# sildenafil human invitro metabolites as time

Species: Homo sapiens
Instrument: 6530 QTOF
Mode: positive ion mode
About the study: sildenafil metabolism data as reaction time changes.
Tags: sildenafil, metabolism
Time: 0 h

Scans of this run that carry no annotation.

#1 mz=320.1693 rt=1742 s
m/z | интенсивность
----- | -----
100.0491 | 1000
110.9779 | 91
118.0645 | 95
125.0606 | 146
128.9418 | 100
149.0714 | 62
171.0626 | 74
202.9036 | 81
224.9797 | 77
264.1316 | 77

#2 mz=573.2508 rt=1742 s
m/z | интенсивность
----- | -----
253.1032 | 34
271.1057 | 37
272.1120 | 25
325.1248 | 26
343.1363 | 267
344.1293 | 29
501.2329 | 93
502.2245 | 85
515.2165 | 34
573.2503 | 1000

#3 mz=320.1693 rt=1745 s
m/z | интенсивность
----- | -----
100.0465 | 1000
101.0454 | 165
108.0803 | 148
134.8930 | 164
144.9143 | 167
156.8851 | 434
178.1463 | 176
184.0371 | 142
202.9111 | 228
221.1010 | 139

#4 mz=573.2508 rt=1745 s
m/z | интенсивность
----- | -----
101.0644 | 23
188.1376 | 23
254.1097 | 25
271.1077 | 25
343.1346 | 430
344.1328 | 40
428.7141 | 29
501.2300 | 135
502.2245 | 64
573.2502 | 1000

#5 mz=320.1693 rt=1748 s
m/z | интенсивность
----- | -----
100.0478 | 1000
100.9312 | 370
101.0450 | 245
107.0806 | 183
109.9716 | 183
126.0083 | 358
126.0605 | 516
144.9077 | 279
172.8648 | 156
259.0919 | 138

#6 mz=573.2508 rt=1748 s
m/z | интенсивность
----- | -----
271.1180 | 78
325.1227 | 28
343.1353 | 375
344.1464 | 31
360.8578 | 28
485.1982 | 75
501.2285 | 172
502.2318 | 43
529.2261 | 36
573.2493 | 1000

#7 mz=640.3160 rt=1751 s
m/z | интенсивность
----- | -----
100.0468 | 1000
107.0803 | 815
211.1283 | 248
299.2191 | 263
309.1192 | 380
321.0455 | 248
384.8941 | 267
414.1543 | 480
425.1117 | 294
563.3560 | 289

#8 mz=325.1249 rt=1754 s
m/z | интенсивность
----- | -----
117.0674 | 530
127.8810 | 316
135.0471 | 505
146.0308 | 183
155.8603 | 1000
169.8667 | 267
178.8828 | 351
208.9267 | 229
220.9255 | 621
263.0772 | 270

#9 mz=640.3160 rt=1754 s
m/z | интенсивность
----- | -----
100.0469 | 1000
136.0612 | 92
192.0651 | 184
209.0840 | 139
231.0453 | 258
271.1071 | 91
273.1006 | 98
294.1416 | 135
573.2677 | 122
583.2148 | 77

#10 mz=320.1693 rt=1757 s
m/z | интенсивность
----- | -----
100.0479 | 1000
110.0951 | 310
110.9707 | 197
112.8982 | 282
113.9642 | 285
125.0551 | 493
128.9432 | 274
169.0888 | 225
202.9026 | 542
220.9126 | 275

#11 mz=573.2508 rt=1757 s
m/z | интенсивность
----- | -----
213.0642 | 19
271.1072 | 107
272.1063 | 21
343.1331 | 229
344.1430 | 37
345.1409 | 20
413.1808 | 19
501.2316 | 168
502.2509 | 25
573.2512 | 1000

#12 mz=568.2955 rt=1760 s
m/z | интенсивность
----- | -----
100.0483 | 1000
101.0489 | 113
117.0549 | 51
127.0420 | 42
143.0683 | 131

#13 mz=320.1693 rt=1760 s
m/z | интенсивность
----- | -----
100.0480 | 1000
101.0499 | 291
107.0451 | 517
140.9121 | 203
147.0347 | 201
171.0636 | 288
180.9400 | 199
182.9212 | 220
202.9069 | 375
260.9348 | 266

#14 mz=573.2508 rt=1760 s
m/z | интенсивность
----- | -----
271.1118 | 33
343.1350 | 342
344.1380 | 67
413.1908 | 20
450.8690 | 26
475.2159 | 14
501.2267 | 140
502.2283 | 37
517.1807 | 29
573.2501 | 1000

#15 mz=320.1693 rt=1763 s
m/z | интенсивность
----- | -----
100.0463 | 1000
113.8652 | 280
113.8915 | 135
125.0576 | 210
144.0789 | 357
152.9069 | 167
160.9482 | 166
172.8600 | 167
173.0552 | 160
202.9120 | 165

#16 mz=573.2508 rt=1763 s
m/z | интенсивность
----- | -----
200.8722 | 19
271.1079 | 26
272.1109 | 18
343.1371 | 443
344.1310 | 53
485.2076 | 31
501.2270 | 164
502.2250 | 50
504.2356 | 20
573.2484 | 1000

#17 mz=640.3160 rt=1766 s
m/z | интенсивность
----- | -----
100.0468 | 1000
143.0760 | 224
171.0985 | 141
265.1337 | 63
371.8050 | 77
376.0997 | 87
433.2403 | 77
457.1347 | 90
573.2467 | 102
585.2492 | 65

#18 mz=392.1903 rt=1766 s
m/z | интенсивность
----- | -----
100.0450 | 1000
105.0721 | 256
107.0478 | 677
160.0130 | 320
178.9416 | 132
198.8886 | 275
214.8567 | 963
232.0703 | 263
269.7950 | 215
274.8428 | 503

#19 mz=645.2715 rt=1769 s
m/z | интенсивность
----- | -----
185.0741 | 64
311.0548 | 69
325.1280 | 164
343.1320 | 202
415.1579 | 97
456.9695 | 78
530.2260 | 83
573.2540 | 857
574.2611 | 95
645.2726 | 1000

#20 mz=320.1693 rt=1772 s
m/z | интенсивность
----- | -----
100.0450 | 1000
125.0603 | 488
155.0757 | 290
166.1510 | 91
202.9012 | 547
214.8558 | 254
226.8989 | 103
228.2277 | 335
230.2331 | 110
256.8236 | 300

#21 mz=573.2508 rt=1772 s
m/z | интенсивность
----- | -----
140.0640 | 37
239.0643 | 28
271.1123 | 38
272.1163 | 36
343.1377 | 286
344.1406 | 81
485.1929 | 42
501.2256 | 176
502.2256 | 48
573.2508 | 1000

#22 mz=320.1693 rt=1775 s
m/z | интенсивность
----- | -----
100.0460 | 1000
105.0656 | 326
107.0051 | 276
123.0816 | 113
125.0594 | 319
126.0593 | 246
172.9356 | 267
174.8956 | 186
198.8341 | 127
202.9070 | 332

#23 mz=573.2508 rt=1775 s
m/z | интенсивность
----- | -----
189.0863 | 27
271.1064 | 41
325.1149 | 34
340.1395 | 21
343.1370 | 286
344.1341 | 61
501.2268 | 104
502.2382 | 58
517.2238 | 18
573.2496 | 1000

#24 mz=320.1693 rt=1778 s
m/z | интенсивность
----- | -----
100.0463 | 1000
101.0496 | 85
107.0414 | 140
112.9763 | 118
121.0283 | 75
123.0687 | 118
130.0563 | 107
159.0716 | 69
163.0207 | 125
179.0196 | 76

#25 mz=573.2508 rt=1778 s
m/z | интенсивность
----- | -----
143.0661 | 24
204.8910 | 29
271.1145 | 31
343.1354 | 430
344.1458 | 57
412.7200 | 34
485.1723 | 24
501.2294 | 162
502.2372 | 71
573.2484 | 1000

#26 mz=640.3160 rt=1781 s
m/z | интенсивность
----- | -----
100.0463 | 1000
101.0481 | 320
103.0736 | 140
136.0632 | 242
143.0700 | 145
159.0627 | 160
185.1307 | 173
211.1307 | 392
325.1250 | 181
563.3724 | 152

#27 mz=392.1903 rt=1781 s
m/z | интенсивность
----- | -----
100.0467 | 1000
103.0589 | 100
120.0793 | 223
123.1174 | 382
173.0954 | 247
243.0624 | 458
250.8813 | 239
270.8732 | 100
286.7762 | 235
331.0921 | 207

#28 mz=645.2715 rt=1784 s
m/z | интенсивность
----- | -----
272.1108 | 44
325.1288 | 265
326.1217 | 103
343.1353 | 344
344.1279 | 46
501.2245 | 52
573.2512 | 667
574.2676 | 344
575.2418 | 89
645.2712 | 1000

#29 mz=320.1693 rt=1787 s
m/z | интенсивность
----- | -----
100.0499 | 958
101.0495 | 1000
125.0560 | 269
140.9028 | 390
152.8988 | 448
161.0635 | 395
178.0763 | 304
202.9173 | 310
203.8981 | 473
233.8681 | 432

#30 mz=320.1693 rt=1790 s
m/z | интенсивность
----- | -----
100.0456 | 1000
101.0546 | 204
110.0278 | 702
114.8734 | 276
116.9740 | 212
134.0042 | 154
162.8341 | 328
202.9051 | 409
214.0272 | 235
224.0411 | 182

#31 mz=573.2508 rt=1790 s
m/z | интенсивность
----- | -----
180.0746 | 30
213.1225 | 25
271.1096 | 55
325.1263 | 26
343.1354 | 338
344.1404 | 87
357.0014 | 20
501.2228 | 176
503.2400 | 21
573.2514 | 1000

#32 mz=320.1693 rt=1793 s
m/z | интенсивность
----- | -----
100.0471 | 1000
101.0483 | 145
111.0743 | 272
125.0517 | 229
144.9386 | 152
148.8380 | 127
149.0229 | 112
153.9137 | 133
186.8735 | 112
202.9099 | 144

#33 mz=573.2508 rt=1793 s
m/z | интенсивность
----- | -----
198.0737 | 26
223.0845 | 21
271.1158 | 49
272.1687 | 28
343.1343 | 422
344.1342 | 99
391.1633 | 20
501.2305 | 232
502.2265 | 43
573.2497 | 1000

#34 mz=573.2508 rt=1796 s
m/z | интенсивность
----- | -----
100.0466 | 30
147.0768 | 27
253.1029 | 52
271.1140 | 123
343.1374 | 250
344.1398 | 58
501.2243 | 192
502.2298 | 76
503.2473 | 29
573.2473 | 1000

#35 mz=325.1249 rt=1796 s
m/z | интенсивность
----- | -----
110.0282 | 314
113.0141 | 417
126.9462 | 476
130.0786 | 542
144.0843 | 271
157.0876 | 179
170.0099 | 713
180.1138 | 169
191.0353 | 533
202.9025 | 1000

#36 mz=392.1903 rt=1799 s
m/z | интенсивность
----- | -----
100.0494 | 1000
115.9502 | 351
116.9115 | 284
117.0490 | 414
124.9883 | 311
148.1108 | 244
159.1116 | 404
171.0636 | 423
219.8301 | 314
246.8199 | 228

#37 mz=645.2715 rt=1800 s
m/z | интенсивность
----- | -----
141.0540 | 72
271.1172 | 128
325.1218 | 258
343.1357 | 509
344.1386 | 95
501.2221 | 68
514.1669 | 50
573.2476 | 955
574.2535 | 215
645.2689 | 1000

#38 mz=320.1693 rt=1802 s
m/z | интенсивность
----- | -----
100.0478 | 1000
105.0718 | 304
125.0588 | 172
153.9064 | 226
164.9111 | 406
171.0584 | 202
184.1146 | 486
186.1026 | 233
220.9126 | 463
248.9754 | 200

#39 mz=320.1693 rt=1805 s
m/z | интенсивность
----- | -----
100.0444 | 1000
109.0987 | 178
118.9243 | 202
126.9650 | 479
134.8990 | 296
173.0885 | 214
185.0621 | 245
202.9078 | 209
214.8593 | 738
234.9933 | 211

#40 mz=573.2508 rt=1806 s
m/z | интенсивность
----- | -----
138.0259 | 46
165.0922 | 49
271.1234 | 44
272.1186 | 59
343.1361 | 557
344.1307 | 39
405.0172 | 32
501.2245 | 134
502.2357 | 68
573.2494 | 1000

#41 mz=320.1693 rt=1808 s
m/z | интенсивность
----- | -----
100.0494 | 744
125.0550 | 555
129.0376 | 333
131.0705 | 743
132.9658 | 439
148.0600 | 464
168.9027 | 370
182.8999 | 310
184.8973 | 1000
202.9031 | 653

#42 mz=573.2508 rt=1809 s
m/z | интенсивность
----- | -----
271.1132 | 85
307.0917 | 30
325.1260 | 48
326.1266 | 57
343.1357 | 333
344.1344 | 57
485.2078 | 23
501.2286 | 157
502.2302 | 77
573.2507 | 1000

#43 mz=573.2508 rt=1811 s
m/z | интенсивность
----- | -----
253.1032 | 29
271.1146 | 49
325.1191 | 18
326.1183 | 18
343.1351 | 275
344.1464 | 47
485.1976 | 27
501.2275 | 109
502.2308 | 28
573.2503 | 1000

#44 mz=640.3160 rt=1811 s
m/z | интенсивность
----- | -----
100.0481 | 1000
101.0485 | 182
147.0777 | 53
167.1045 | 122
209.1029 | 62
322.1439 | 50
344.6524 | 67
415.3108 | 64
462.6918 | 58
573.2438 | 71

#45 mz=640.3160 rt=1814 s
m/z | интенсивность
----- | -----
100.0480 | 1000
101.0525 | 61
136.0592 | 213
185.0798 | 57
206.1013 | 89
211.1315 | 79
258.0959 | 175
440.1879 | 105
563.3940 | 55
573.2397 | 85

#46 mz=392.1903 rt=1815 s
m/z | интенсивность
----- | -----
100.0477 | 1000
131.0457 | 734
150.0502 | 253
152.8984 | 363
197.8544 | 398
198.9379 | 243
199.1042 | 272
214.8687 | 337
238.8937 | 352
247.0598 | 415

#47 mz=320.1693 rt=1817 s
m/z | интенсивность
----- | -----
100.0483 | 1000
101.0450 | 279
105.0666 | 88
114.9402 | 226
125.0582 | 182
133.8845 | 58
155.0676 | 113
202.9033 | 103
205.0197 | 58
256.8134 | 78

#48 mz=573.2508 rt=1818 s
m/z | интенсивность
----- | -----
141.1037 | 25
271.1086 | 20
343.1377 | 267
344.1316 | 80
345.1750 | 25
485.1985 | 29
486.2017 | 22
501.2266 | 86
502.2267 | 53
573.2487 | 1000

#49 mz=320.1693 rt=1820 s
m/z | интенсивность
----- | -----
100.0456 | 1000
114.0554 | 286
125.0615 | 645
129.0392 | 147
129.9943 | 246
144.9274 | 165
182.9009 | 196
202.9063 | 885
213.0314 | 397
220.9198 | 196

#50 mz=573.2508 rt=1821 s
m/z | интенсивность
----- | -----
143.1188 | 23
210.0860 | 28
271.1184 | 23
343.1327 | 459
344.1302 | 20
447.0783 | 25
485.2126 | 29
501.2276 | 90
529.1993 | 27
573.2494 | 1000

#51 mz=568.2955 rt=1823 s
m/z | интенсивность
----- | -----
100.0476 | 1000
100.1093 | 37
101.0470 | 226
125.0596 | 61
143.0699 | 153
158.0423 | 39

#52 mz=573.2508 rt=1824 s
m/z | интенсивность
----- | -----
100.0455 | 58
173.0981 | 18
271.1124 | 37
326.1257 | 17
343.1370 | 248
344.1411 | 87
501.2228 | 61
502.2237 | 31
529.2339 | 24
573.2490 | 1000

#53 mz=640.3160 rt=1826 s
m/z | интенсивность
----- | -----
100.0471 | 1000
101.0450 | 225
121.1039 | 82
136.0582 | 197
137.0648 | 64
150.1157 | 61
161.0831 | 52
287.1203 | 61
352.8584 | 54
380.1604 | 128

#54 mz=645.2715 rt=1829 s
m/z | интенсивность
----- | -----
248.1422 | 74
299.1166 | 100
325.1196 | 144
343.1313 | 328
415.1515 | 93
501.2258 | 227
573.2497 | 617
574.2486 | 479
591.2017 | 102
645.2706 | 1000

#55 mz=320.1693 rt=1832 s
m/z | интенсивность
----- | -----
100.0438 | 1000
101.0578 | 216
109.1028 | 251
111.0008 | 234
125.0015 | 337
132.9143 | 628
171.0658 | 358
173.8926 | 248
223.8550 | 233
240.9696 | 234

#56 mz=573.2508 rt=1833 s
m/z | интенсивность
----- | -----
253.0985 | 19
271.1166 | 89
319.8628 | 20
325.1230 | 32
343.1320 | 354
344.1393 | 54
375.1673 | 24
501.2295 | 119
502.2208 | 40
573.2508 | 1000

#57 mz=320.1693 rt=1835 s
m/z | интенсивность
----- | -----
100.0445 | 1000
109.0638 | 377
113.0332 | 425
116.9316 | 389
172.0202 | 214
174.8830 | 357
183.1139 | 294
205.8089 | 237
249.0047 | 243
315.9168 | 383

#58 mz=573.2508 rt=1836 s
m/z | интенсивность
----- | -----
253.1004 | 28
271.1104 | 58
289.0958 | 23
313.1183 | 17
341.1275 | 25
343.1351 | 401
344.1404 | 58
501.2303 | 123
502.2354 | 33
573.2511 | 1000

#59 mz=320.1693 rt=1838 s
m/z | интенсивность
----- | -----
100.0486 | 1000
109.0577 | 596
119.0803 | 281
134.8956 | 130
149.0865 | 183
160.9938 | 140
162.0957 | 271
188.9225 | 149
215.1374 | 191
227.1389 | 267

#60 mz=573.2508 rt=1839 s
m/z | интенсивность
----- | -----
146.0969 | 12
253.0996 | 18
271.1143 | 87
325.1245 | 13
343.1358 | 344
344.1326 | 75
367.7973 | 14
501.2240 | 173
502.2182 | 14
573.2488 | 1000
